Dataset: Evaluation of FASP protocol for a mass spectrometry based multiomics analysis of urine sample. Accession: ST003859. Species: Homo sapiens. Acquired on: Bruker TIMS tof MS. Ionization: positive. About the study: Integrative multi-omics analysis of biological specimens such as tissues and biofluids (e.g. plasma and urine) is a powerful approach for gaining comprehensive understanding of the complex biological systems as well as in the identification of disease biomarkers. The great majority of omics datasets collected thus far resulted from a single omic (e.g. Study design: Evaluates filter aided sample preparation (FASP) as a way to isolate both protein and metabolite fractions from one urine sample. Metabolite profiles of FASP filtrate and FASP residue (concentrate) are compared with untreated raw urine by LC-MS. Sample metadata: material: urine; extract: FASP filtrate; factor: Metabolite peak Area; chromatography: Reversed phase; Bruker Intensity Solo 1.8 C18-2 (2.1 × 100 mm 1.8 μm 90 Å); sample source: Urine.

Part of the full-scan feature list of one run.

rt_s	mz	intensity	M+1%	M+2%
92	320.104	3.1e3	25	-
92	81.044	2.8e3	-	-
92	170.090	6.3e3	15	-
92	325.108	3.5e3	-	-
92	194.090	3.1e3	20	-
92	318.125	2.3e3	-	-
93	248.110	8.5e3	-	-
94	143.116	7.0e3	-	-
94	341.097	4.9e3	-	-
94	231.094	4.3e3	-	-
94	118.084	1.9e3	-	-
94	161.127	3.2e3	-	-
95	55.054	2.0e3	-	-
95	246.142	1.8e3	-	-
96	130.084	2.3e3	-	-
96	67.053	2.1e3	-	-
97	173.090	2.3e3	-	-
97	175.069	1.8e3	-	-
97	256.089	7.3e3	-	-
97	301.146	2.8e3	11	-
97	303.114	2.2e3	-	-
97	247.126	2.2e3	-	-
98	277.089	8.6e3	15	9
98	275.067	2.4e3	-	-
98	263.120	1.7e3	-	-
99	181.051	8.5e3	-	-
99	203.032	2.5e3	-	-
99	378.109	2.1e3	-	-
100	69.033	3.5e3	-	-
102	258.105	2.4e3	24	16
102	265.082	4.1e3	18	-
103	175.142	4.2e3	-	-
103	56.049	4.1e3	-	-
103	98.095	2.8e3	-	-
103	199.142	2.1e3	-	-
103	272.084	1.7e3	-	-
103	286.136	3.3e3	-	-
103	42.033	1.9e3	-	-
103	482.095	1.7e3	35	-
105	189.121	6.4e3	12	-
105	239.136	1.8e3	-	-
105	126.089	3.8e3	11	-
105	175.116	2.4e3	-	-
106	200.100	6.7e3	12	-
106	158.079	6.2e3	-	-
106	257.110	3.0e3	-	-
106	71.048	1.7e3	-	-
106	291.102	2.8e3	-	-
107	57.033	3.5e3	-	-
107	157.095	2.3e3	-	-
107	283.038	8.7e3	14	-
107	212.002	5.4e3	-	-
107	110.070	4.3e3	-	-
107	185.126	1.8e3	-	-
108	251.110	4.8e3	18	-
108	223.116	3.7e3	20	15
108	100.074	3.4e3	-	-
109	241.126	3.6e3	19	-
109	162.020	1.7e3	-	-
109	353.066	6.0e3	15	-
109	279.123	2.7e3	-	-
109	330.116	2.4e3	35	-
110	269.071	9.0e3	-	-
110	243.142	7.2e3	14	-
110	375.048	3.9e3	18	-
110	370.093	3.5e3	-	-
110	229.079	3.2e3	-	-
110	305.130	2.4e3	21	-
110	749.272	2.0e3	-	-
110	177.037	8.2e3	-	-
110	247.089	6.6e3	-	-
110	485.131	6.2e3	22	12
110	158.115	4.2e3	14	-
110	73.027	3.4e3	-	-
110	342.135	2.4e3	-	-
110	323.093	1.7e3	-	-
111	238.090	2.6e3	-	-
111	115.048	7.4e3	8	-
111	189.084	5.8e3	11	-
111	316.098	3.0e3	17	-
111	282.061	1.8e3	-	-
112	211.067	5.9e3	12	-
112	84.043	5.8e3	-	-
112	38.963	3.5e3	-	-
112	109.074	2.2e3	-	-
113	377.092	3.0e3	-	-
113	172.058	1.7e3	-	-
113	262.100	2.8e3	24	-
114	167.043	4.6e3	11	-
114	55.017	2.3e3	-	-
114	150.056	2.0e3	-	-
114	125.033	5.8e3	-	-
114	163.048	2.9e3	14	-
114	65.038	1.7e3	-	-
115	254.085	7.7e3	-	-
115	151.048	2.6e3	-	-
115	227.063	2.5e3	-	-
115	82.028	2.4e3	-	-
115	53.038	2.0e3	-	-
115	264.047	1.8e3	21	-
116	192.046	2.2e3	-	-
117	511.122	1.8e3	-	-
117	148.037	1.8e3	-	-
117	210.056	8.2e3	-	-
117	209.070	1.7e3	-	-
118	168.111	6.3e3	-	-
118	351.027	5.4e3	-	-
118	542.051	2.5e3	-	-
118	54.033	2.3e3	-	-
119	68.049	7.7e3	5	-
120	231.094	7.9e3	-	-
120	208.069	2.0e3	-	-
123	226.079	8.7e3	12	-
123	190.059	2.2e3	-	-
123	262.144	1.7e3	-	-
124	177.085	2.8e3	-	-
127	221.061	2.6e3	-	-
127	328.104	2.4e3	-	-
127	601.201	1.8e3	-	-
128	157.070	5.9e3	-	-
128	406.177	4.6e3	-	-
128	368.151	4.4e3	27	-
128	112.049	3.8e3	-	-
128	357.209	2.8e3	27	-
128	294.116	2.8e3	18	-
128	397.153	2.5e3	25	-
128	196.069	2.0e3	-	-
128	245.146	8.9e3	14	-
128	371.108	7.3e3	16	-
128	359.188	7.2e3	16	-
128	275.156	7.0e3	15	-
128	304.146	6.2e3	15	-
128	343.157	6.1e3	16	-
128	330.114	5.3e3	27	-
128	282.188	4.6e3	-	-
128	328.100	4.1e3	20	-
128	69.044	3.6e3	-	-
128	369.037	3.3e3	-	-
128	124.049	3.0e3	-	-
128	345.143	2.7e3	-	-
128	355.120	2.6e3	19	-
128	80.049	2.4e3	-	-
128	224.136	2.3e3	-	-
128	124.074	2.3e3	-	-
128	215.100	2.3e3	-	-
128	342.142	2.0e3	-	-
128	307.038	1.9e3	-	-
128	78.033	1.9e3	-	-
128	392.124	1.7e3	-	-
129	228.084	4.2e3	-	-
129	293.121	2.9e3	-	-
129	255.130	2.8e3	21	-
129	139.048	2.7e3	-	-
129	316.146	2.4e3	-	-
129	254.147	2.3e3	-	-
129	256.027	2.2e3	-	-
129	116.069	1.9e3	-	-
129	258.105	9.6e3	12	7
129	144.111	4.0e3	-	-
129	273.105	3.0e3	-	-
129	313.048	2.9e3	20	-
129	155.079	2.8e3	-	-
129	345.063	2.5e3	-	-
129	308.087	2.1e3	18	-
129	241.126	2.0e3	-	-
129	85.064	2.0e3	-	-
129	260.120	1.8e3	-	-
130	257.109	3.4e3	-	-
130	352.059	3.1e3	-	-
130	58.064	3.0e3	-	-
130	275.131	2.1e3	-	-
131	190.116	9.5e3	11	-
131	327.125	5.2e3	-	-
131	154.084	3.8e3	-	-
131	241.078	2.0e3	-	-
131	308.123	2.0e3	21	-
131	259.090	1.9e3	-	-
131	245.110	4.6e3	-	-
131	391.105	2.8e3	-	-
131	320.093	2.2e3	-	-
131	370.068	2.0e3	-	-
131	376.123	1.8e3	-	-
131	219.095	1.8e3	-	-
132	247.162	2.5e3	-	-
132	233.147	2.1e3	-	-
132	248.110	2.0e3	-	-
132	211.116	1.9e3	-	-
133	283.136	9.5e3	15	-
133	160.059	1.8e3	-	-
133	248.146	8.3e3	13	-
133	160.131	8.0e3	11	-
133	182.078	4.8e3	19	-
133	364.113	3.6e3	21	-
133	227.100	3.1e3	-	-
133	300.104	1.8e3	-	-
133	1242.212	1.7e3	60	-
133	276.104	1.7e3	-	-
134	228.095	6.1e3	11	-
134	53.013	4.6e3	-	-
134	202.177	3.8e3	20	-
134	211.061	3.0e3	-	-
134	226.067	2.5e3	-	-
134	338.062	2.0e3	-	-
134	70.039	2.0e3	-	-
135	402.082	4.0e3	-	-
135	1058.164	3.6e3	34	18
135	697.110	3.4e3	-	-
135	139.001	2.8e3	-	-
135	141.039	3.7e3	-	-
135	721.108	3.6e3	38	-
135	529.084	3.3e3	22	-
135	890.137	3.0e3	34	-
135	258.095	2.7e3	-	-
135	961.148	2.7e3	97	-
135	256.089	2.0e3	-	-
135	1149.687	1.8e3	96	-
136	69.007	5.8e3	-	-
136	673.111	4.9e3	28	-
136	152.007	4.7e3	-	-
136	186.074	4.4e3	-	-
136	204.084	3.9e3	-	-
136	1045.162	2.5e3	81	-
136	1141.173	2.2e3	40	-
136	408.045	1.8e3	-	-
136	175.021	7.3e3	-	-
136	1057.161	7.0e3	-	-
136	193.032	5.2e3	9	-
136	505.086	4.3e3	26	-
136	114.053	3.2e3	-	-
136	169.050	2.9e3	-	-
136	1225.186	2.7e3	53	21
137	889.134	7.8e3	-	-
137	865.136	5.0e3	37	13
137	147.027	2.3e3	-	-
137	230.110	3.5e3	-	-
137	877.134	3.4e3	71	-
137	246.130	2.2e3	-	-
137	175.069	2.1e3	-	-
138	43.017	4.0e3	-	-
138	259.162	2.5e3	-	-
138	1074.187	2.4e3	-	-
139	407.037	4.8e3	-	-
139	322.073	3.4e3	-	-
139	411.145	2.5e3	44	-
139	378.084	5.1e3	-	-
139	149.044	3.3e3	-	-
139	171.038	1.8e3	-	-
140	247.089	1.9e3	-	-
140	906.161	1.8e3	36	-
141	329.068	6.2e3	16	-
141	129.016	2.5e3	-	-
141	274.088	2.4e3	30	-
141	84.043	4.8e3	-	-
141	426.058	4.1e3	25	-
141	217.115	2.4e3	-	-
142	420.192	5.6e3	23	-
142	305.070	2.5e3	35	-
143	213.121	3.3e3	-	-
143	291.078	2.9e3	27	-
143	273.080	2.4e3	-	-
143	238.068	1.8e3	-	-
143	437.967	4.2e3	-	-
144	196.069	7.3e3	9	-
144	121.038	4.5e3	-	-
144	245.073	4.0e3	16	-
144	162.074	2.2e3	-	-
144	134.043	4.5e3	-	-
145	204.131	4.7e3	-	-
145	360.135	9.1e3	17	6
145	245.092	5.2e3	14	-
145	393.978	4.4e3	19	-
145	438.974	2.8e3	-	-
145	240.131	2.7e3	-	-
145	56.049	2.7e3	-	-
145	313.060	2.6e3	-	-
145	423.003	2.2e3	-	-
145	409.014	1.9e3	23	-
145	84.080	1.8e3	-	-
146	214.079	4.4e3	-	-
146	227.136	3.5e3	-	-
146	241.126	2.1e3	-	-
147	116.069	3.4e3	8	-
149	345.136	2.2e3	-	-
149	300.114	1.9e3	-	-
149	147.074	3.1e3	15	-
150	318.125	3.2e3	-	-
150	248.146	3.0e3	-	-
152	223.018	6.8e3	-	-
152	186.019	2.8e3	19	-
152	46.065	2.6e3	-	-
152	204.030	1.8e3	-	-
153	250.035	6.8e3	-	-
153	302.094	2.5e3	-	-
153	214.116	1.8e3	-	-
153	344.087	1.8e3	28	-
155	230.183	6.1e3	14	-
156	158.127	2.6e3	-	-
156	148.059	1.9e3	-	-
156	170.054	3.9e3	11	-
157	273.141	2.4e3	-	-
157	196.094	2.3e3	-	-
157	184.106	2.9e3	-	-
157	195.023	2.2e3	-	-
158	160.106	2.4e3	-	-
159	203.119	4.6e3	-	-
159	122.025	2.1e3	-	-
160	230.110	4.6e3	-	-
160	317.076	2.8e3	-	-
161	288.068	2.3e3	-	-
164	112.038	2.2e3	-	-
164	182.126	1.9e3	-	-
165	71.060	3.8e3	-	-
165	302.081	2.9e3	-	-
165	159.074	3.4e3	14	-
166	240.092	3.5e3	15	-
167	201.084	7.0e3	-	-
168	86.095	2.2e3	-	-
168	263.128	1.8e3	-	-
168	259.100	3.9e3	21	-
169	221.089	1.7e3	-	-
170	127.059	2.3e3	-	-
170	191.052	1.8e3	-	-
171	212.050	1.8e3	-	-
173	300.104	3.5e3	-	-
173	370.167	2.7e3	-	-
174	159.147	3.8e3	-	-
174	208.059	2.5e3	-	-
174	231.157	2.6e3	-	-
176	463.162	4.9e3	-	-
176	211.141	1.7e3	-	-
176	342.143	5.6e3	18	-
178	221.061	2.3e3	16	-
179	170.090	2.8e3	-	-
179	173.053	2.3e3	-	-
181	199.080	7.3e3	12	-
181	361.203	2.2e3	-	-
181	153.039	4.3e3	-	-
182	132.100	3.2e3	12	-
182	123.042	2.8e3	13	-
183	147.042	2.1e3	-	-
184	380.151	3.1e3	-	-
184	203.046	3.0e3	-	-
185	136.074	8.8e3	11	-
185	249.051	5.3e3	18	-
185	91.053	3.9e3	-	-
185	239.145	2.5e3	-	-
185	51.022	1.9e3	-	-
185	119.047	2.9e3	-	-
185	543.099	2.0e3	-	-
185	50.014	1.8e3	-	-
186	165.052	8.9e3	12	-
186	261.141	3.2e3	-	-
186	242.063	2.6e3	-	-
186	220.123	2.5e3	-	-
190	205.135	1.8e3	-	-
191	408.047	3.6e3	25	14
191	53.002	2.5e3	-	-
191	65.038	2.5e3	-	-
191	53.038	2.3e3	-	-
191	68.996	1.8e3	-	-
192	220.117	3.7e3	18	-
192	387.182	5.5e3	-	-
192	376.123	2.7e3	25	-
193	426.058	2.2e3	27	-
194	197.003	2.7e3	-	-
195	289.118	1.8e3	-	-
196	270.105	3.1e3	-	-
197	222.096	1.8e3	-	-
198	116.069	2.5e3	-	-
198	241.109	2.2e3	-	-
198	61.039	5.9e3	-	-
200	196.080	4.0e3	-	-
203	257.110	4.3e3	17	-
205	237.084	2.2e3	-	-
206	294.097	4.0e3	15	8
207	245.158	6.7e3	-	-
207	275.120	5.8e3	-	-
208	257.093	1.7e3	-	-
208	258.057	8.3e3	-	-
208	305.094	3.2e3	-	-
208	327.075	2.1e3	-	-
209	365.169	7.2e3	17	6
209	148.058	3.0e3	-	-
209	240.047	2.8e3	-	-
209	174.121	9.6e3	-	-
210	287.055	1.7e3	-	-
211	166.070	2.7e3	-	-
212	402.138	2.0e3	-	-
213	364.059	5.4e3	22	5
213	154.070	1.8e3	-	-
214	148.037	7.3e3	-	-
214	359.104	3.8e3	24	-
214	182.065	8.7e3	-	-
214	168.111	5.5e3	17	-
214	301.081	2.0e3	-	-
215	181.069	6.5e3	-	-
215	157.070	5.4e3	-	-
216	209.064	2.3e3	-	-
216	261.095	2.7e3	-	-
217	182.126	6.8e3	15	-
